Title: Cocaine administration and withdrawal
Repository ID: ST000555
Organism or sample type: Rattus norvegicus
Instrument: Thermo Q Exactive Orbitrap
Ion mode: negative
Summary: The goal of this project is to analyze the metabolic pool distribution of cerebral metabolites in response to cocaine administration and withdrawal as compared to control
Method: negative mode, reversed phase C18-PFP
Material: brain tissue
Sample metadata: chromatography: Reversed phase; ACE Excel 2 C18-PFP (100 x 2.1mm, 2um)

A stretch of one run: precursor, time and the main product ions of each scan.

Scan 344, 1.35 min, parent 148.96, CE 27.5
[74.94, 4] [76.01, 1] [100.87, 24] [105.03, 1] [121.07, 1] [148.98, 100]

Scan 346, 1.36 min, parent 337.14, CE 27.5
[154.11, 14] [206.97, 14] [224.98, 100] [225.96, 8]

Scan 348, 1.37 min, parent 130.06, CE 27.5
[130.07, 100]

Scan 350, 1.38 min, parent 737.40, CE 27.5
[544.88, 6] [575.12, 12] [596.18, 13] [617.00, 18] [626.23, 15] [656.11, 100] [677.33, 83] [698.18, 84] [707.09, 55]

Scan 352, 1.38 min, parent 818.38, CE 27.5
[485.17, 6] [626.20, 5] [656.15, 19] [677.33, 30] [698.10, 20] [707.06, 15] [737.19, 100] [758.20, 55] [779.18, 81] [788.07, 60]

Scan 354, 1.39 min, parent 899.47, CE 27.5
[647.29, 5] [698.41, 6] [707.22, 4] [737.08, 33] [737.76, 9] [758.24, 29] [779.12, 21] [788.14, 12] [818.25, 100] [819.27, 5] [826.99, 5] [839.44, 64] [860.24, 76] [869.28, 42]

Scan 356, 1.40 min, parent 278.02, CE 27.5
[101.00, 7] [116.12, 13] [158.00, 6] [161.00, 11] [188.11, 100] [200.07, 4] [218.01, 12] [229.97, 46] [260.11, 10]

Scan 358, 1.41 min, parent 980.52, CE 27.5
[485.13, 5] [728.19, 6] [779.35, 13] [788.18, 9] [809.30, 5] [818.36, 61] [839.42, 16] [860.18, 31] [860.88, 7] [869.14, 12] [899.33, 100] [920.23, 43] [920.85, 10] [941.15, 57] [941.76, 5] [950.34, 34]

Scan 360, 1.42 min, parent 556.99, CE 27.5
[188.04, 14] [230.10, 5] [278.05, 100]

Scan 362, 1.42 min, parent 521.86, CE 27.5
[188.04, 13] [230.08, 5] [278.11, 100]

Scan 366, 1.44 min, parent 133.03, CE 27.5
[133.00, 100]

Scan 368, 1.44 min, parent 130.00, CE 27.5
[130.17, 100]

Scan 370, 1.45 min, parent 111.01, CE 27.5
[111.08, 100]

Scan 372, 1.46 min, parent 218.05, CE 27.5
[87.92, 100] [146.10, 7]

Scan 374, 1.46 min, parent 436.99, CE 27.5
[218.17, 100]

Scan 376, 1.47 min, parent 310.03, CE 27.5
[148.05, 12] [219.95, 100] [250.12, 9] [262.09, 63] [289.75, 7] [291.99, 4]

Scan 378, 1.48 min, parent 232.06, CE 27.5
[80.92, 5] [151.15, 9] [152.04, 100] [153.09, 8]

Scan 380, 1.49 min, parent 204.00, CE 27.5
[160.02, 100]

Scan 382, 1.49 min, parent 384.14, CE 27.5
[129.02, 9] [133.95, 4] [134.98, 100] [136.05, 4] [175.99, 20] [188.00, 25] [247.98, 70] [249.13, 5] [254.06, 32] [255.09, 5] [283.00, 4]

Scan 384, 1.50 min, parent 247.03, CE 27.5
[117.91, 100] [128.00, 49]

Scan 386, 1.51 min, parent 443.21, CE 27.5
[282.17, 6] [314.14, 5] [326.18, 76] [327.13, 18] [339.14, 8] [340.29, 8] [355.22, 12] [356.23, 5] [357.15, 22] [358.18, 5] [381.20, 47] [382.25, 11] [383.19, 7] [399.21, 64] [400.17, 15] [401.21, 100] [402.29, 23] [425.08, 27] [426.07, 6]

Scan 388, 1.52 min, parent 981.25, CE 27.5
[456.30, 74] [502.96, 31] [545.79, 43] [633.08, 81] [651.38, 41] [655.03, 36] [657.02, 37] [689.09, 42] [707.98, 100] [719.46, 25] [736.14, 19] [738.42, 38] [758.46, 37] [779.38, 33] [783.12, 30] [805.87, 38] [810.71, 20] [819.02, 69] [823.21, 34] [827.11, 22] [862.14, 25] [862.96, 23] [882.44, 42] [893.46, 25] [908.25, 73] [917.99, 21] [950.72, 33] [962.97, 66]

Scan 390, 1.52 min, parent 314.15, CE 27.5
[152.02, 100]

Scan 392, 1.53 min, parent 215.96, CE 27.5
[79.82, 14] [80.87, 14] [135.96, 100] [137.09, 7] [216.05, 11]

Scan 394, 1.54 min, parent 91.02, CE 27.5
[59.00, 8] [70.87, 8] [88.82, 5] [91.01, 100]

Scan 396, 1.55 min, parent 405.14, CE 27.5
[152.04, 21] [179.08, 9] [182.03, 16] [212.04, 15] [221.05, 16] [243.06, 6] [272.05, 26] [290.04, 49] [293.02, 9] [344.28, 8] [361.06, 8] [362.14, 100]

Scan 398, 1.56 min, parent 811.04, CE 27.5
[405.10, 100]

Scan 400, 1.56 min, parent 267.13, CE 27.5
[134.92, 100]

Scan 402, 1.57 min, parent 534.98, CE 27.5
[267.21, 100]

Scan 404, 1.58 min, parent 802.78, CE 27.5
[267.04, 73] [534.92, 100]

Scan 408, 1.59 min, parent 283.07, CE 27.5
[150.99, 100]

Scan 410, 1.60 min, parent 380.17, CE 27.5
[263.11, 6] [308.07, 100] [309.18, 13] [362.04, 24]

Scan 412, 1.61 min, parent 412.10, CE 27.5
[128.00, 8] [134.93, 32] [283.08, 100]

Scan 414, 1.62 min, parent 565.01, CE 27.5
[282.09, 100]

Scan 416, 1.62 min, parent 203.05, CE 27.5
[122.94, 48] [172.96, 100] [174.04, 7] [202.90, 8]

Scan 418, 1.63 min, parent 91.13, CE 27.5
[59.04, 7] [70.90, 12] [88.85, 4] [90.97, 100]

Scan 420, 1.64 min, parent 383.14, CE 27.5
[221.02, 100] [222.17, 7]

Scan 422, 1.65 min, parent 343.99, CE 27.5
[190.00, 33] [233.97, 8] [245.04, 4] [258.01, 5] [282.12, 19] [285.05, 8] [300.04, 100] [302.02, 20] [325.99, 6]

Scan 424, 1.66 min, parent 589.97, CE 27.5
[244.31, 13] [245.08, 31] [300.07, 5] [344.10, 11] [507.07, 100] [571.04, 5] [572.12, 4]

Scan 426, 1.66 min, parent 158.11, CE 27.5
[115.94, 100] [158.05, 12]

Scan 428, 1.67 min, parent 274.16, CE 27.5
[173.06, 7] [230.09, 100]

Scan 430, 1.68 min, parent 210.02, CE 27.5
[192.00, 100]

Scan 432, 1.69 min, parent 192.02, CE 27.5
[121.08, 8] [132.99, 9] [149.01, 8] [149.98, 100] [150.97, 4] [165.04, 5] [174.12, 26] [192.03, 65]

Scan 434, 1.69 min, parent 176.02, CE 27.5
[129.11, 1] [131.95, 1] [147.20, 2] [147.99, 4] [149.00, 1] [156.95, 1] [175.93, 100]

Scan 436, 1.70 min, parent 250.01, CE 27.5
[78.93, 85] [126.14, 11] [169.74, 11] [177.02, 39] [179.95, 100] [205.12, 5] [206.12, 6] [227.62, 5] [231.06, 13] [232.07, 19]

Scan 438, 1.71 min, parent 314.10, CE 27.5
[270.16, 100]

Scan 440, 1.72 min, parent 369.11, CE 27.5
[169.00, 13] [180.99, 18] [199.02, 64] [201.99, 68] [211.14, 9] [231.10, 5] [241.16, 6] [243.02, 72] [249.00, 20] [260.99, 49] [270.95, 28] [279.01, 25] [289.03, 6] [296.05, 10] [307.14, 5] [309.12, 6] [351.26, 7] [352.12, 100]

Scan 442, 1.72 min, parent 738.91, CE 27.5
[368.49, 7] [369.15, 100] [628.59, 7]

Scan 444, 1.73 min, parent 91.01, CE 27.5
[59.00, 6] [70.93, 9] [89.00, 5] [90.90, 100]

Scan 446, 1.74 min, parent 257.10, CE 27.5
[99.96, 16] [124.15, 13] [124.99, 93] [139.08, 13] [167.07, 17] [194.08, 7] [196.06, 47] [201.12, 6] [212.35, 5] [213.53, 6] [214.14, 19] [238.11, 23] [239.05, 6] [240.09, 100]

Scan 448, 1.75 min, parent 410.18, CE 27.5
[229.21, 5] [273.05, 8] [290.10, 100] [349.07, 5] [392.28, 26] [393.08, 72]
